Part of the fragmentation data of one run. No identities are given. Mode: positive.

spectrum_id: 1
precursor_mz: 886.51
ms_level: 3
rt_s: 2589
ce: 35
mz_values: [869.4229, 868.4327, 740.0295, 675.5012, 772.4439, 527.3514, 513.1173, 624.0729, 245.4612, 496.1127, 380.7650, 484.1931, 722.3940, 399.3287, 430.2289, 758.2737, 641.4335, 755.4234]
intensity_values: [999, 672, 339, 200, 195, 139, 133, 130, 126, 122, 113, 113, 110, 103, 101, 101, 100, 95]

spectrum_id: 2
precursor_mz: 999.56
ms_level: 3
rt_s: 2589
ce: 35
mz_values: [772.4930, 853.5695, 836.2628, 626.4666, 527.3820, 754.4099, 981.3901, 737.4730, 565.2878, 609.4536, 580.4019, 724.5701, 982.6130, 641.2910, 543.9907, 755.6917, 808.2684, 819.6610]
intensity_values: [999, 640, 359, 300, 215, 180, 138, 109, 99, 95, 80, 68, 68, 63, 56, 49, 46, 45]

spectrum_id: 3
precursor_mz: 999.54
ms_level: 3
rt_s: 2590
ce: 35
mz_values: [772.6213, 836.5966, 853.2115, 982.5278, 626.4461, 754.5461, 399.0659, 608.0635, 527.4757, 853.8252, 675.1096, 808.1947, 738.6689, 819.2172, 472.1751, 598.0841, 981.5074, 602.5126]
intensity_values: [999, 380, 260, 191, 144, 115, 109, 94, 78, 72, 70, 68, 68, 66, 65, 64, 62, 59]

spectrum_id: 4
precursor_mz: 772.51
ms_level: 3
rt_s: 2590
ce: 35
mz_values: [527.1522, 626.2673, 754.5035, 598.3444, 399.1367, 685.3682, 489.5798, 609.0776, 510.2891, 478.2047, 357.1716, 608.1536, 509.3492, 675.4520, 755.6273, 471.3143, 479.8030, 337.4525]
intensity_values: [999, 765, 687, 540, 482, 392, 312, 308, 304, 226, 202, 185, 177, 176, 166, 158, 155, 152]

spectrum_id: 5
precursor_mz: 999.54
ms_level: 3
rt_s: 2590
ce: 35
mz_values: [772.4610, 836.5033, 819.1708, 853.3464, 527.3598, 399.2672, 720.2549, 357.4132, 626.4710, 597.4037, 869.6934, 754.1971, 835.6630, 632.5469, 489.5193, 608.2150, 981.4108, 598.2898]
intensity_values: [999, 259, 206, 203, 135, 129, 103, 100, 99, 83, 80, 73, 69, 55, 55, 53, 50, 48]

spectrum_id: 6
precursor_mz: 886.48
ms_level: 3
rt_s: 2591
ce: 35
mz_values: [868.4097, 869.3698, 772.4068, 740.3196, 723.3632, 852.2089, 489.2162, 706.3102, 374.4536, 623.2448, 658.3502, 722.3146, 641.2402, 457.3776, 640.4807, 675.5576, 758.1848, 651.5268]
intensity_values: [999, 848, 268, 243, 204, 189, 160, 111, 91, 76, 73, 70, 64, 48, 48, 47, 47, 46]

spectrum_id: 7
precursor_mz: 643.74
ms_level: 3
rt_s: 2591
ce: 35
mz_values: [631.5356, 613.4481, 343.1895, 525.4165, 585.5821, 600.6815, 407.7425, 481.2236, 596.5097, 444.2150, 601.3314, 471.3632, 476.5826, 458.5822, 528.3754, 558.9664, 467.1589, 307.7052]
intensity_values: [999, 232, 218, 181, 132, 112, 104, 98, 95, 90, 83, 83, 82, 73, 67, 67, 66, 61]

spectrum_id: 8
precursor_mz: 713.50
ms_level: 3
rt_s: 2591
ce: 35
mz_values: [643.4545, 638.1124, 645.1994, 665.4714, 695.3582, 650.1707, 644.2260]
intensity_values: [999, 405, 217, 119, 68, 49, 49]

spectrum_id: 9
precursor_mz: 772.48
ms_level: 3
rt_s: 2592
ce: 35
mz_values: [527.2488, 626.4298, 399.3283, 592.3004, 598.3815, 226.5592, 754.2581, 755.2914, 568.5535, 283.8484, 609.3530, 608.6469, 668.3838, 510.0399, 481.4040, 400.4077, 467.3100, 644.3441]
intensity_values: [999, 982, 428, 317, 283, 276, 274, 245, 218, 212, 212, 185, 163, 156, 148, 135, 129, 94]

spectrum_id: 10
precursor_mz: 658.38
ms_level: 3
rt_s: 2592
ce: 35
mz_values: [478.2249, 641.3351, 640.4215, 630.3994, 379.2146, 530.1000, 596.4538, 450.1928, 547.3079, 396.2485, 613.4028, 350.5785, 530.7382, 484.9989, 568.0088, 589.4796, 262.9178, 623.4573]
intensity_values: [999, 823, 394, 285, 263, 139, 100, 97, 91, 85, 76, 76, 64, 55, 37, 34, 25, 25]

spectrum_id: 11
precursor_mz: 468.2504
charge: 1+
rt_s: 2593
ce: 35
mz_values: [203.9982, 322.2184, 451.4154, 292.2119, 450.3276, 248.1180, 275.2635, 318.2672, 234.1728, 147.0223, 304.2056, 176.9834, 274.2152, 221.2097, 305.2329, 172.0386]
intensity_values: [999, 507, 480, 450, 239, 129, 116, 105, 97, 95, 82, 50, 49, 35, 20, 20]

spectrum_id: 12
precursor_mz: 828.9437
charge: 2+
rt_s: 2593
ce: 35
mz_values: [999.5534, 886.5254, 772.4509, 1365.6519, 811.7549, 1000.5513, 1098.5931, 887.5956, 1366.6632, 683.4080, 771.3268, 868.4501, 658.3641, 684.0813, 773.3818, 885.4190, 478.3112, 1283.4851]
intensity_values: [999, 906, 792, 560, 550, 439, 437, 377, 364, 347, 341, 259, 230, 214, 195, 189, 127, 111]

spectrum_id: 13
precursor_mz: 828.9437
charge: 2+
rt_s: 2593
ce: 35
mz_values: [999.5558, 886.4735, 772.4036, 1365.6703, 811.5172, 1098.5579, 684.2870, 683.4097, 771.2857, 1308.7401, 868.3848, 885.3861, 658.3268, 478.2999, 1283.5323, 1000.4424, 379.1472, 640.4897]
intensity_values: [999, 783, 663, 598, 450, 324, 297, 272, 241, 234, 224, 195, 179, 165, 136, 122, 113, 109]

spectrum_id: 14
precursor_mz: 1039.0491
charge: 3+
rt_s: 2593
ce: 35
mz_values: [1981.4045, 1954.3729, 1892.2257, 1956.0931, 1896.8256, 1925.1422, 1971.5872, 1927.2733, 1226.1145, 1949.3151, 1938.6998, 1101.9602, 1246.6660, 1997.9415, 1298.2480, 1908.2903, 1969.7645, 1021.0613]
intensity_values: [999, 487, 448, 385, 336, 325, 272, 265, 236, 224, 212, 173, 170, 168, 152, 145, 138, 129]

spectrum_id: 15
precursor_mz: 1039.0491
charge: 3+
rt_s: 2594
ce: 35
mz_values: [1997.4846, 1992.1791, 1983.1473, 1956.2277, 1986.2761, 1937.9421, 1920.8978, 1881.5619, 1935.1100, 1984.0780, 1998.8302, 1970.0690, 1993.5970, 1817.2990, 1114.8221, 1953.8025, 1944.3878, 1968.8495]
intensity_values: [999, 274, 264, 250, 222, 152, 98, 97, 93, 88, 81, 72, 63, 58, 51, 45, 42, 42]

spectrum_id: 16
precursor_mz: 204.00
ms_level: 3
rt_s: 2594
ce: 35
mz_values: [147.0014]
intensity_values: [999]

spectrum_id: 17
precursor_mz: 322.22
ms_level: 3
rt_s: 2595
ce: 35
mz_values: [305.2598, 248.1892, 234.1901, 155.0382, 304.1216, 177.1060, 265.0633, 146.0783]
intensity_values: [999, 270, 242, 76, 72, 72, 59, 21]

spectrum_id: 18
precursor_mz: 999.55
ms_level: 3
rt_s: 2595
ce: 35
mz_values: [772.5450, 853.2876, 626.4706, 754.4467, 819.4984, 836.2102, 835.1245, 791.3384, 739.3800, 399.2307, 808.7683, 755.5880, 580.3833, 758.4915, 471.1730, 808.1565, 594.4865, 737.5634]
intensity_values: [999, 233, 233, 198, 174, 174, 145, 121, 120, 110, 92, 90, 85, 82, 76, 76, 72, 69]

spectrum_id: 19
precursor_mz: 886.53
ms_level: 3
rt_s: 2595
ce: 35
mz_values: [869.5632, 740.3423, 868.4820, 489.4622, 675.4434, 712.4511, 723.6099, 591.6425, 758.4450, 772.4927, 413.2052, 706.2397, 722.8488, 657.7943, 613.2238, 598.2031, 722.1039, 513.3124]
intensity_values: [999, 905, 839, 546, 368, 329, 323, 194, 177, 176, 155, 152, 122, 114, 112, 107, 97, 95]

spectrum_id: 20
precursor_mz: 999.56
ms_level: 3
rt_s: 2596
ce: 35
mz_values: [772.4772, 836.5232, 705.6068, 835.3529, 869.4135, 764.5594, 852.7555, 720.4551, 393.8964, 626.0287, 790.4044, 668.0480, 637.3940, 693.3724, 853.5044, 754.4976, 676.2941, 965.2599]
intensity_values: [999, 136, 111, 107, 76, 72, 65, 63, 60, 59, 56, 55, 53, 50, 47, 47, 46, 44]

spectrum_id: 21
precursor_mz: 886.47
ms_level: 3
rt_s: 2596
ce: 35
mz_values: [869.6336, 675.4862, 740.5479, 868.2866, 723.3325, 722.6810, 695.5209, 623.0429, 772.0941, 754.6151, 678.3519, 331.5583, 694.4388, 706.3884, 380.2825, 301.9833]
intensity_values: [999, 826, 578, 332, 315, 295, 198, 172, 160, 157, 155, 83, 82, 82, 57, 51]

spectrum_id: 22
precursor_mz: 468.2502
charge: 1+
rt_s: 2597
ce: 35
mz_values: [204.0294, 451.3133, 322.3268, 292.2177, 450.3435, 248.1846, 275.1734, 304.2897, 234.0530, 318.3000, 147.0313, 177.0725, 221.0397, 274.2407, 305.2538]
intensity_values: [999, 513, 433, 416, 236, 146, 107, 102, 93, 89, 75, 43, 37, 37, 28]

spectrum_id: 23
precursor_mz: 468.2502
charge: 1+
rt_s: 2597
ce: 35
mz_values: [204.0721, 322.1922, 451.3153, 292.2163, 205.1505, 452.3965, 323.1919, 450.3318, 293.3248, 275.1901, 146.9578, 248.1913, 304.2311, 318.2001, 234.2660, 305.3026, 276.2087, 249.1919]
intensity_values: [999, 481, 453, 399, 280, 277, 196, 162, 159, 126, 123, 121, 104, 100, 59, 56, 54, 50]

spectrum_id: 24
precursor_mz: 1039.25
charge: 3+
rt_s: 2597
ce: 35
mz_values: [1985.5309, 1942.2556, 1995.2299, 1972.6757, 1936.4525, 1945.8607, 1954.5667, 1115.4788, 1986.9313, 1955.6720, 1869.4568, 1993.6204, 1860.7679, 1966.8156, 1983.3048, 1956.7623, 1191.2227]
intensity_values: [999, 363, 259, 186, 94, 70, 53, 43, 43, 43, 35, 33, 24, 24, 23, 20, 20]

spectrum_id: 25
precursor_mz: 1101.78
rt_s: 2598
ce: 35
mz_values: [944.9348, 1083.3748, 1018.5033, 909.5973, 1066.6998, 1065.7312, 1010.1683, 935.9893, 1041.2920, 951.6675, 1009.4041, 903.9730, 961.4060, 1084.4661, 993.1184, 894.7192, 953.3560, 972.0837]
intensity_values: [999, 867, 694, 626, 612, 519, 509, 487, 437, 404, 351, 344, 330, 316, 297, 278, 266, 263]

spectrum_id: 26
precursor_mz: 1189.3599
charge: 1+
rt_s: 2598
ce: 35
mz_values: [1172.0818, 1174.7822, 1159.7719, 1107.5005, 1106.7444, 1071.2646, 910.5986, 1171.0753, 698.9354, 608.7206, 1074.2180, 1156.8025, 1147.6970, 1123.7067, 1034.4874, 1145.6084, 1026.2858, 1032.6792]
intensity_values: [999, 852, 366, 326, 314, 296, 270, 265, 226, 220, 185, 181, 178, 164, 161, 147, 146, 144]

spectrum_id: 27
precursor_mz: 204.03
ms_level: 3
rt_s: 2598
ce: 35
mz_values: [146.9142]
intensity_values: [999]

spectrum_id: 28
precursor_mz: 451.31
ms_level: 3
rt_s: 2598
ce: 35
mz_values: [248.1188, 177.1116, 204.0217, 277.1740, 147.0906, 203.3109, 382.5630, 234.1220, 275.1826]
intensity_values: [999, 227, 196, 76, 72, 66, 66, 33, 30]

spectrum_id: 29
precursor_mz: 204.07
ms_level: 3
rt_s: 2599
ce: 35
mz_values: [146.9489]
intensity_values: [999]

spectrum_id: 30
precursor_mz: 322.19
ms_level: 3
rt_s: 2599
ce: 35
mz_values: [305.2878, 248.1698, 234.1639, 177.0191, 265.2915, 304.1719, 155.1712, 156.8615, 250.9957]
intensity_values: [999, 403, 247, 160, 117, 99, 79, 26, 23]

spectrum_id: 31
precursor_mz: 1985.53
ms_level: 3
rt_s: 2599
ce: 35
mz_values: [1978.5872, 1973.8972, 1956.3962, 1972.5461, 1980.1897, 1927.6736, 1963.0830, 1977.8308, 1874.2478, 1902.8311, 1895.1233, 1975.2522, 1976.5151, 1859.0522, 1841.0391, 1979.3308, 1937.8059, 1969.1980]
intensity_values: [999, 540, 487, 424, 399, 371, 340, 316, 312, 310, 199, 178, 174, 173, 171, 119, 115, 115]

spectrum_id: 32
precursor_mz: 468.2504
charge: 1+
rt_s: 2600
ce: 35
mz_values: [204.0517, 322.2217, 451.3263, 292.3150, 450.3551, 275.1951, 248.1858, 318.3129, 147.0976, 304.2857, 234.1901, 221.0941, 177.0980, 274.3191, 347.3698]
intensity_values: [999, 598, 575, 480, 315, 152, 144, 125, 111, 104, 98, 63, 59, 53, 30]

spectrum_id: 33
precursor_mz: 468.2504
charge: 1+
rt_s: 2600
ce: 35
mz_values: [204.0526, 322.2517, 451.3336, 292.1966, 205.0388, 452.3712, 323.2516, 293.3246, 450.5183, 318.2544, 248.2059, 147.0317, 275.3065, 319.3168, 305.3101, 234.1748, 304.2720, 276.2008]
intensity_values: [999, 442, 371, 305, 287, 234, 198, 174, 170, 119, 113, 102, 75, 69, 66, 58, 54, 50]

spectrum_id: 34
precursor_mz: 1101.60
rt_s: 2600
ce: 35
mz_values: [1048.3768, 1076.6421, 1067.1265, 512.7671, 606.1600, 1028.6580, 916.4244, 452.1384, 1068.5597, 502.0912, 851.8523, 1001.5863, 1043.0076, 729.9712, 945.4152, 550.9713, 973.1877, 1030.1051]
intensity_values: [999, 802, 634, 591, 507, 492, 423, 373, 340, 328, 272, 272, 272, 257, 247, 233, 178, 103]

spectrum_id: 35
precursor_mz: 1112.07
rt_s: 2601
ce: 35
mz_values: [1041.3076, 1031.0951, 1066.5961, 586.3169, 683.3044, 920.0743, 816.3914, 1071.6492, 1094.6910, 1007.3601, 1075.4717, 527.1917, 928.9740, 1093.5989, 841.4299, 766.1304, 427.2611]
intensity_values: [999, 580, 496, 432, 408, 406, 370, 353, 288, 226, 224, 215, 179, 158, 137, 126, 116]

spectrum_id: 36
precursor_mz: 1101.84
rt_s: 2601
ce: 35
mz_values: [999.7893, 1084.3611, 1017.9590, 704.2648, 908.9375, 1027.0027, 960.8928, 899.7089, 1055.6904, 1069.4563, 945.1637, 1010.5818, 1013.5184, 1062.9573, 1043.0133, 1066.6765, 1076.1895, 775.4421]
intensity_values: [999, 931, 529, 477, 475, 445, 403, 396, 391, 381, 374, 326, 322, 322, 309, 302, 301, 300]

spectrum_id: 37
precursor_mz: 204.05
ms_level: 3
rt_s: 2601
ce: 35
mz_values: [146.9979]
intensity_values: [999]

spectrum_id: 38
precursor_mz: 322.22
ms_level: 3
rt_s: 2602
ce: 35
mz_values: [305.3518, 304.7050, 234.2038, 248.1907, 265.1874, 155.0123, 251.1429, 176.9865, 280.2032, 293.0955]
intensity_values: [999, 319, 262, 211, 110, 71, 61, 55, 26, 22]

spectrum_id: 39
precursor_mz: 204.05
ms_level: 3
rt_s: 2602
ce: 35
mz_values: [147.0340]
intensity_values: [999]

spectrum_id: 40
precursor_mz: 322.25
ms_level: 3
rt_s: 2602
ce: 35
mz_values: [305.2750, 248.1519, 234.2181, 304.4472, 265.2767, 177.0051, 251.0386, 155.0808, 233.6031, 172.2388, 145.9082]
intensity_values: [999, 395, 301, 270, 112, 87, 70, 60, 59, 43, 41]

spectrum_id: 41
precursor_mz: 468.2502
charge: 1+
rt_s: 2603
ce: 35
mz_values: [204.1188, 451.3402, 322.2751, 292.2377, 452.4144, 205.1620, 323.2206, 450.3283, 293.3608, 275.1858, 248.1406, 318.1649, 147.0514, 304.2861, 234.1494, 274.2639, 221.1772, 249.1776]
intensity_values: [999, 469, 443, 370, 276, 183, 179, 171, 140, 133, 118, 116, 87, 77, 68, 48, 46, 45]

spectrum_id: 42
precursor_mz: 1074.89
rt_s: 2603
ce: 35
mz_values: [1044.0798, 1034.1716, 488.5126, 1037.8809, 1051.6560, 1054.3713, 662.8054, 933.1102, 909.8699, 1040.3708, 1056.7065, 960.2479, 629.4276, 1035.2258, 894.0577, 626.4746, 497.9240, 636.3704]
intensity_values: [999, 420, 388, 368, 362, 360, 348, 344, 330, 293, 209, 195, 143, 134, 132, 122, 116, 105]

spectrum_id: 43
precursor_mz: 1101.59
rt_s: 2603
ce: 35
mz_values: [1073.3624, 1060.9365, 903.0803, 1001.1033, 747.3915, 1018.5623, 947.2976, 823.6747, 1064.9609, 1015.6367, 986.4424, 1032.5737, 937.0767, 1041.9589, 708.5688, 1083.8621, 1017.7764, 957.2100]
intensity_values: [999, 980, 936, 779, 752, 704, 645, 593, 565, 556, 542, 514, 508, 429, 421, 408, 403, 373]

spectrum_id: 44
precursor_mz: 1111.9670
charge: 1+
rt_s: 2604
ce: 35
mz_values: [1057.1027, 986.3794, 862.8665, 1025.4727, 1000.6730, 1076.4442, 999.3801, 1094.8452, 1111.9801, 753.4167, 630.4020, 669.5262, 770.5742, 626.6094, 1002.1263, 1021.3945, 959.8602, 1009.8195]
intensity_values: [999, 952, 701, 689, 543, 537, 482, 413, 389, 274, 237, 175, 156, 150, 147, 137, 133, 130]

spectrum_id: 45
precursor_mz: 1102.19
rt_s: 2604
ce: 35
mz_values: [1036.6626, 906.3575, 1073.5200, 1083.9271, 1066.5587, 643.5696, 739.0780, 1056.0376, 1057.0374, 614.5284, 997.7871, 964.6040, 865.7000, 806.5302, 761.3856, 651.3788, 650.5748, 1069.7213]
intensity_values: [999, 785, 685, 610, 527, 450, 420, 398, 394, 394, 378, 329, 303, 274, 252, 238, 199, 185]

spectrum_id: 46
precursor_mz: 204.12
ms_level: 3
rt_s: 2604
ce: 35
mz_values: [147.0181]
intensity_values: [999]

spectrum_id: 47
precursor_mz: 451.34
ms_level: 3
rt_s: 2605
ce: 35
mz_values: [248.1191, 204.1730, 248.9892, 176.9480, 234.1722, 203.1178, 204.9086, 436.4241, 147.0185, 277.0804, 249.6516, 218.1520, 276.2414, 218.8912, 161.2395, 247.0441, 305.2182, 145.0497]
intensity_values: [999, 408, 258, 252, 145, 135, 98, 74, 69, 68, 61, 61, 50, 50, 38, 37, 36, 35]

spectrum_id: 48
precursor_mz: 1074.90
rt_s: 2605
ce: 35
mz_values: [1057.3105, 1040.3527, 1037.7667, 1042.5671, 793.5466, 1001.3174, 809.6476, 1002.7791, 888.4010, 391.0760, 861.5867, 698.6428, 950.7070, 761.8265, 857.1239, 756.8256, 1072.5868]
intensity_values: [999, 571, 536, 410, 386, 380, 321, 225, 211, 184, 149, 146, 146, 135, 103, 87, 33]

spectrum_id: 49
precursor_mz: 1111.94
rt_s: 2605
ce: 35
mz_values: [1069.7393, 898.6254, 952.4695, 937.0940, 1059.5978, 808.7245, 798.2405, 1093.8320, 620.9155, 1090.9341, 851.0253, 1095.7231, 917.9191, 683.3368, 943.8964, 452.2799, 1028.7074, 641.7884]
intensity_values: [999, 879, 713, 685, 609, 538, 460, 431, 414, 397, 320, 317, 314, 285, 254, 249, 219, 212]

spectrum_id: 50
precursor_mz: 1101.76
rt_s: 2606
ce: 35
mz_values: [1065.2670, 991.1475, 945.2123, 908.7211, 1036.0742, 1075.3966, 1072.8350, 1070.3525, 1084.3967, 709.2286, 1058.1548, 986.5057, 1035.1786, 1048.0640, 1052.0935, 747.3909, 992.0862, 944.5420]
intensity_values: [999, 859, 720, 661, 610, 593, 584, 539, 511, 373, 371, 366, 302, 302, 289, 272, 244, 201]

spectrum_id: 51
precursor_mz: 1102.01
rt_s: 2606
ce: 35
mz_values: [792.1815, 675.9629, 940.4354, 959.3512, 1097.3323, 585.0809, 934.0201, 1002.2466, 921.5997, 481.5869, 936.1561, 863.1115, 1083.7703, 1030.8289, 996.4454, 1087.7844, 881.8641, 836.9106]
intensity_values: [999, 795, 735, 634, 590, 579, 500, 406, 402, 386, 384, 340, 298, 218, 218, 213, 204, 146]

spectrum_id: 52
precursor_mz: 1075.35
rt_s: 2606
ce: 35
mz_values: [1008.6064, 1056.9656, 974.8076, 1002.8015, 1064.2452, 904.3269, 959.5010, 1055.9905, 863.6091, 707.4354, 844.5935, 782.7510, 606.5201, 896.8608, 1038.1266, 808.2201, 988.9725, 809.5748]
intensity_values: [999, 632, 543, 439, 339, 259, 252, 214, 199, 177, 156, 128, 127, 113, 107, 96, 76, 68]

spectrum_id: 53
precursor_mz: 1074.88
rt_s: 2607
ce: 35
mz_values: [1023.9022, 917.5100, 948.8668, 1057.1453, 1010.4332, 952.2429, 965.0256, 1027.3069, 982.1724, 1036.8939, 1046.2378, 847.1820, 1007.5385, 1031.7063, 1058.6539, 1056.4119, 918.6281, 390.3918]
intensity_values: [999, 894, 573, 534, 492, 467, 433, 408, 381, 340, 324, 235, 193, 190, 164, 155, 154, 149]

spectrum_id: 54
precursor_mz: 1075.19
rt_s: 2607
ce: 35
mz_values: [974.1808, 1054.6331, 967.4138, 888.2511, 769.6412, 691.8265, 835.4963, 708.0098, 657.6638, 774.5952]
intensity_values: [999, 624, 373, 328, 172, 165, 158, 134, 80, 75]

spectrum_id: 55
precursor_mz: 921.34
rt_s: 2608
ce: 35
mz_values: [906.4630, 899.1365, 901.6009, 903.5471, 887.3051, 905.3865, 637.6091, 453.3669, 888.0065, 902.7036, 787.5096, 788.6917, 909.0314, 665.8640, 892.4606, 653.4254, 546.3141, 711.5322]
intensity_values: [999, 850, 732, 609, 543, 441, 390, 358, 343, 340, 331, 314, 304, 300, 273, 257, 252, 230]

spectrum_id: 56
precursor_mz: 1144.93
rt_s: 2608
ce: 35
mz_values: [1023.2151, 1126.2917, 990.8309, 1117.6558, 405.2188, 1093.1093, 1077.7717, 705.2111, 886.4791, 694.4324, 974.0142, 742.5257, 733.3858, 1089.6501, 968.8834]
intensity_values: [999, 843, 828, 816, 617, 560, 502, 432, 418, 407, 343, 342, 291, 271, 143]

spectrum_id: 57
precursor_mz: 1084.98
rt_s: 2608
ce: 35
mz_values: [1016.2999, 1051.9470, 1045.9175, 975.5823, 853.9783, 1067.8745, 495.4263, 608.1164, 1002.2070, 776.4129, 966.8438, 686.4775, 655.3583, 394.2418, 712.5933, 850.1665, 727.5641, 652.5082]
intensity_values: [999, 652, 429, 391, 366, 281, 279, 263, 242, 152, 150, 141, 140, 136, 125, 123, 123, 121]

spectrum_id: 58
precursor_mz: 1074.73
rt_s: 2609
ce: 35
mz_values: [841.2284, 1052.2325, 1047.2979, 1046.5333, 370.9431, 1057.3019, 1004.8314, 1054.4711, 919.3715, 682.2107, 787.7863, 1039.8290, 880.2386, 1041.8010, 620.6920, 908.2247, 1063.9443, 657.4755]
intensity_values: [999, 785, 444, 401, 356, 317, 298, 293, 282, 260, 209, 170, 162, 133, 121, 111, 96, 82]

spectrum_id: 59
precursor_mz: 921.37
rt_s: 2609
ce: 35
mz_values: [902.7515, 887.5893, 834.5870, 906.6571, 835.4106, 785.2153, 838.5652, 795.0499, 593.6034, 869.8892, 898.6712, 907.2789, 786.8288, 819.5785, 885.2348, 717.5121, 403.1435, 656.3058]
intensity_values: [999, 956, 913, 886, 750, 728, 634, 631, 582, 500, 473, 456, 434, 427, 425, 373, 360, 321]

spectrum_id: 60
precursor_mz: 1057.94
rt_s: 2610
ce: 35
mz_values: [1042.8774, 1039.6045, 839.4563, 852.1521, 844.4244, 720.5110, 821.4928, 972.3384, 943.5222, 832.1309, 860.7587, 728.9255, 767.4902]
intensity_values: [999, 827, 531, 412, 405, 384, 372, 326, 318, 268, 259, 144, 103]

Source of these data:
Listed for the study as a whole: food metagenome, blank sample
Instrument: LTQ-FT (Thermo Fisher Scientific)
Sample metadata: organism: food metagenome; food: Bread
Title: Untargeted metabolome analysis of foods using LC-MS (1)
